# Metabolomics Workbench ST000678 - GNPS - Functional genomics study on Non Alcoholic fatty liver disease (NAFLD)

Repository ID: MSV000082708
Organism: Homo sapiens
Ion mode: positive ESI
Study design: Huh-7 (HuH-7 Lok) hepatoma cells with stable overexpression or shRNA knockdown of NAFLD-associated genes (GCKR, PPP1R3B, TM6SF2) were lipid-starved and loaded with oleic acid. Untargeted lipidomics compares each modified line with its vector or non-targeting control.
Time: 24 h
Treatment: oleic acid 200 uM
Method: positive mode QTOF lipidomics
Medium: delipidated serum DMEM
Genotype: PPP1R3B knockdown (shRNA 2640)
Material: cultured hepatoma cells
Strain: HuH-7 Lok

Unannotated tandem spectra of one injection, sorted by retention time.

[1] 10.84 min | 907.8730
607.5569 : 100.0
606.5493 : 89.7
608.5597 : 81.0
605.5426 : 64.5
604.5374 : 30.0
579.5255 : 16.0
633.5715 : 14.6
634.5768 : 12.4
580.5296 : 12.2
578.5219 : 9.6
603.5286 : 7.7
890.8180 : 7.5
632.5680 : 6.7

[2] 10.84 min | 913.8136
913.8180 : 100.0
631.5628 : 21.8
603.5300 : 11.5
895.8071 : 3.2
629.5504 : 3.0
657.5793 : 1.8
605.5510 : 1.2

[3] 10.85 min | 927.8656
604.5378 : 100.0
628.5385 : 59.7
603.5336 : 58.9
910.7924 : 27.2
627.5339 : 26.6
339.2912 : 9.8
629.5487 : 8.6
340.2929 : 6.1
289.2536 : 5.2
630.5510 : 4.9
271.2427 : 4.1

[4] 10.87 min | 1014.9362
1014.9380 : 100.0
102.1290 : 18.6
88.1134 : 1.6

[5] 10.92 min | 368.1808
88.1128 : 100.0
89.1180 : 39.3
323.3203 : 15.4
161.1342 : 10.9
90.1194 : 10.1
201.1611 : 8.1
351.2962 : 8.0
368.1830 : 5.5
273.2584 : 4.7

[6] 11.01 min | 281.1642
151.0289 : 100.0
150.0270 : 68.3
149.0234 : 52.1
281.1677 : 17.6
207.0939 : 12.5
206.0881 : 7.0
122.0314 : 4.2

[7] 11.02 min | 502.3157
485.3406 : 100.0
502.3176 : 81.8
88.1124 : 58.8
247.2081 : 20.7
359.2086 : 18.7
89.0632 : 9.3
177.1081 : 8.7
271.1496 : 8.1
359.1872 : 6.2
102.1305 : 5.0

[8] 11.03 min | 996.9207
697.6113 : 100.0
979.8658 : 85.8
659.5933 : 40.0
645.5753 : 32.8
669.5759 : 29.0
641.5470 : 27.4
683.5961 : 18.9
619.5657 : 17.7
709.6096 : 16.5
617.5439 : 15.9
655.5629 : 15.2
631.5635 : 14.9
961.8500 : 14.3
591.5330 : 14.2

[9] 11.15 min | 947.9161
648.5986 : 100.0
647.5948 : 49.2
674.6142 : 31.8
660.5974 : 23.0
592.5353 : 21.9
620.5665 : 20.6
604.5353 : 17.9
578.5202 : 17.8
564.5042 : 17.8
662.6121 : 16.8
676.6279 : 16.4
646.5811 : 15.3
634.5811 : 14.2
688.6293 : 13.9

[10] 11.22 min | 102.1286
102.1285 : 100.0
60.0474 : 54.2
60.0840 : 32.8
58.0686 : 10.7
74.0978 : 6.4
72.0836 : 2.2

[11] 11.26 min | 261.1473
201.0627 : 100.0
98.9742 : 44.4
160.0022 : 38.2
219.1180 : 22.4
201.0910 : 14.3
99.9810 : 10.1
159.0280 : 6.4

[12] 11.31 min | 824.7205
369.3499 : 100.0
551.5002 : 68.4
807.7064 : 8.0
579.5173 : 7.9
523.4838 : 7.0
822.1340 : 5.1
243.2129 : 4.2
578.5198 : 4.0

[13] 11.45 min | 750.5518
750.5519 : 100.0
370.3532 : 20.6
369.3546 : 14.9
371.3564 : 11.8
88.1123 : 6.7
733.6505 : 3.7
668.5096 : 2.5
733.7274 : 1.6
147.1153 : 1.4
161.1306 : 1.4
162.1346 : 0.9
715.5746 : 0.9

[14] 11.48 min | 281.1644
151.0287 : 100.0
150.0272 : 72.6
149.0233 : 46.9
281.1639 : 28.0
207.0919 : 19.0
206.0910 : 7.8
121.0300 : 4.4

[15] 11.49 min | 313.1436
149.0239 : 100.0
91.0562 : 65.4
313.1414 : 53.2
205.0842 : 30.8
212.1354 : 8.8
65.0433 : 6.6
170.0825 : 6.5
263.2444 : 4.6
143.0787 : 4.3
222.1125 : 4.3
213.1781 : 4.2

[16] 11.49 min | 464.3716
464.3696 : 100.0
74.0988 : 68.6
447.1031 : 16.4
88.1119 : 6.0
377.2287 : 4.1

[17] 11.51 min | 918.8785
918.8687 : 100.0
619.5986 : 73.8
647.6307 : 47.4
645.6174 : 23.4
901.8558 : 10.5
603.5352 : 8.6
575.5050 : 8.4
621.6134 : 7.3
593.5846 : 7.3

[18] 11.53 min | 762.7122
369.3485 : 100.0
762.7109 : 57.8
383.3663 : 25.0
184.0726 : 16.7
745.6832 : 10.7
577.5184 : 5.3

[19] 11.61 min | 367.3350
88.1133 : 100.0
89.1164 : 34.9
367.3363 : 13.2

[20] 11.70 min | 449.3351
449.3365 : 100.0
59.0628 : 62.4
320.1657 : 2.9

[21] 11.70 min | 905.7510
606.5466 : 100.0
605.5401 : 81.9
604.5352 : 51.2
905.7418 : 21.3
603.5293 : 20.5
578.5222 : 12.0
577.5177 : 9.2
632.5727 : 9.1
631.5637 : 7.0
888.8033 : 5.9

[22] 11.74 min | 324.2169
324.2138 : 100.0
149.0228 : 65.9
279.1620 : 42.1
205.0805 : 15.3
241.1819 : 9.9
205.0916 : 7.6
282.1734 : 7.1
264.0288 : 5.2
127.0888 : 4.8
282.2007 : 4.7
306.2249 : 3.7
84.0831 : 3.2
121.0359 : 3.1
102.1268 : 2.8

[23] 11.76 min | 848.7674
848.7651 : 100.0
549.4818 : 45.3
577.5145 : 21.7
575.4993 : 16.4
603.5277 : 14.8
831.7266 : 2.3

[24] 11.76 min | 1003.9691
704.6592 : 100.0
703.6558 : 45.0
604.5337 : 39.4
603.5309 : 25.5
718.6780 : 15.7
590.5162 : 10.6
589.5193 : 8.0
717.6761 : 5.6
986.9113 : 5.2
732.6886 : 5.1

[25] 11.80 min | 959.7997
660.5961 : 100.0
604.5375 : 47.0
659.5966 : 44.2
603.5302 : 30.0
632.5723 : 28.7
703.6172 : 12.3
631.5507 : 10.9
686.6448 : 10.1
631.5739 : 8.4
942.8624 : 8.0
605.5410 : 7.4
686.6177 : 7.3
636.6267 : 6.9
578.5178 : 6.8

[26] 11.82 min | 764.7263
369.3487 : 100.0
764.7307 : 75.5
383.3667 : 23.0
381.3450 : 15.5
102.1268 : 11.1
623.5055 : 7.9
747.7026 : 7.1
301.2865 : 6.4
579.5494 : 6.2
747.6630 : 4.4

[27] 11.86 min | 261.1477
98.9739 : 100.0
159.0222 : 33.1
158.9982 : 27.6
160.0357 : 22.1
99.9802 : 17.5
54.9891 : 9.7
139.9983 : 7.8
142.0394 : 5.2

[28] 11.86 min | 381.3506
102.1285 : 100.0
103.1315 : 42.6
381.3504 : 31.2
299.2751 : 7.6
311.2747 : 4.5

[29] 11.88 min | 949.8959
650.5914 : 100.0
649.5863 : 42.7

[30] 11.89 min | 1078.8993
996.8989 : 100.0
996.9495 : 7.2
993.8591 : 7.2
1061.9509 : 5.0
1011.9504 : 4.8
1000.8104 : 4.8
993.8881 : 4.8

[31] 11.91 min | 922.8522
922.8475 : 100.0
623.5705 : 51.9
649.5889 : 23.4
621.5512 : 3.9

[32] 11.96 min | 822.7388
822.7502 : 100.0
549.4857 : 29.4
577.5178 : 20.6
523.4721 : 19.8
551.5005 : 9.1
550.4803 : 1.7
522.4631 : 1.4
805.7137 : 1.3

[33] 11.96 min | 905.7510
606.5479 : 100.0
605.5437 : 65.0
604.5333 : 62.9
603.5300 : 21.2
578.5171 : 13.8
632.5656 : 13.2
577.5084 : 7.6
631.5618 : 7.3
888.7971 : 7.2

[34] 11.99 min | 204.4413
169.9652 : 100.0
186.9922 : 69.8
127.9549 : 62.8
169.0853 : 21.7
187.0932 : 17.1
123.0795 : 14.7
85.9465 : 12.0
102.9725 : 10.6
103.9561 : 7.1
151.0787 : 5.5
169.1171 : 5.2
163.9753 : 5.1
110.9543 : 4.7
151.0722 : 4.3

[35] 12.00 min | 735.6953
735.7006 : 100.0
369.3490 : 19.4
447.4178 : 18.4
184.0714 : 9.5
287.2732 : 4.1
349.3509 : 3.1
459.4258 : 2.9
259.2424 : 2.7
165.1566 : 2.5
609.5355 : 2.1
261.2534 : 2.1
367.3413 : 1.6
145.1070 : 1.6
515.4891 : 1.6

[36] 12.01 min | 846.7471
846.7462 : 100.0
575.5010 : 25.4
547.4686 : 23.6
577.5135 : 11.0
603.5253 : 6.5
573.4899 : 4.8
549.4764 : 3.5
601.5159 : 3.1
549.5004 : 2.1
829.7292 : 2.1
263.2396 : 1.1

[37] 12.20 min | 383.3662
383.3647 : 100.0
301.1400 : 43.1
301.2882 : 11.4
313.2896 : 5.2
287.2732 : 3.2
175.1469 : 2.1
189.1630 : 2.1
229.1943 : 2.0
95.0861 : 1.9
149.1326 : 1.8
271.2406 : 1.7

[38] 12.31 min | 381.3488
102.1285 : 100.0
103.1318 : 41.4
381.3498 : 36.3
299.2746 : 5.2

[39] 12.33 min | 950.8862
950.8896 : 100.0
651.6027 : 68.0
649.5881 : 62.8
623.5766 : 19.5
603.5291 : 13.4
933.7758 : 10.0
651.5308 : 9.1
605.5392 : 9.0
369.3530 : 8.3
627.5374 : 7.0
677.6354 : 4.6
604.5342 : 4.1
629.5469 : 3.4
933.8038 : 3.2
